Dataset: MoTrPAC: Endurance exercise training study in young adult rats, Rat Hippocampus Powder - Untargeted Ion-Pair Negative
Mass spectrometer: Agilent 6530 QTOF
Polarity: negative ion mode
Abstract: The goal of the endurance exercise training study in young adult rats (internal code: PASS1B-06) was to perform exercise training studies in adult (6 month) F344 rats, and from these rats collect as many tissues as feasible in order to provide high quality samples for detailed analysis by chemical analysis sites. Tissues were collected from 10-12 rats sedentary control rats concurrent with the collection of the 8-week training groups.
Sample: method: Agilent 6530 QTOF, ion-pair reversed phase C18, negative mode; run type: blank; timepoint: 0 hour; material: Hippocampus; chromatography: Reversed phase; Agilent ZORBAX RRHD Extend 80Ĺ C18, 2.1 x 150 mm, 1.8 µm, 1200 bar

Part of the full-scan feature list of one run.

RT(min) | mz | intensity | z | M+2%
1.05 | 1166.518 | 1.3e4 | 1 | -
1.05 | 1125.518 | 1.2e4 | 1 | -
1.05 | 1187.009 | 1.2e4 | 1 | -
1.05 | 907.044 | 1.2e4 | 1 | -
1.05 | 1109.042 | 1.2e4 | 1 | -
1.05 | 1002.017 | 1.2e4 | - | -
1.05 | 1146.010 | 1.2e4 | 1 | -
1.05 | 825.045 | 1.2e4 | 1 | -
1.05 | 1193.005 | 1.1e4 | 1 | 67
1.05 | 223.014 | 1.1e4 | - | -
1.05 | 1084.519 | 1.1e4 | 1 | -
1.05 | 989.043 | 1.1e4 | - | -
1.05 | 1105.010 | 1.0e4 | - | -
1.05 | 1043.518 | 9.5e3 | - | -
1.05 | 1064.009 | 9.4e3 | 1 | -
1.05 | 1187.513 | 8.1e3 | - | -
1.05 | 1191.042 | 8.1e3 | 1 | -
1.05 | 1023.006 | 7.4e3 | - | -
1.05 | 535.042 | 7.3e3 | - | -
1.05 | 1146.510 | 6.3e3 | 2 | -
1.05 | 59.013 | 5.4e3 | - | -
1.05 | 1105.514 | 4.9e3 | - | -
1.05 | 1064.513 | 4.9e3 | 2 | -
1.05 | 1118.008 | 4.2e3 | - | -
1.05 | 941.007 | 4.1e3 | - | -
1.05 | 1183.990 | 3.9e3 | 1 | 56
1.05 | 1040.001 | 3.6e3 | - | -
1.05 | 1180.516 | 3.1e3 | - | -
1.05 | 1133.983 | 3.0e3 | - | -
1.05 | 1164.000 | 2.8e3 | - | -
1.05 | 1139.520 | 2.7e3 | - | -
1.05 | 900.009 | 2.7e3 | - | -
1.05 | 1072.492 | 2.5e3 | - | -
1.05 | 954.006 | 2.5e3 | - | -
1.05 | 1051.983 | 2.5e3 | - | -
1.07 | 921.004 | 6.3e4 | 1 | 10
1.07 | 1085.005 | 5.4e4 | 1 | 15
1.07 | 1167.006 | 4.5e4 | 1 | 17
1.07 | 783.003 | 1.7e4 | 1 | -
1.07 | 1029.005 | 1.4e4 | 1 | 35
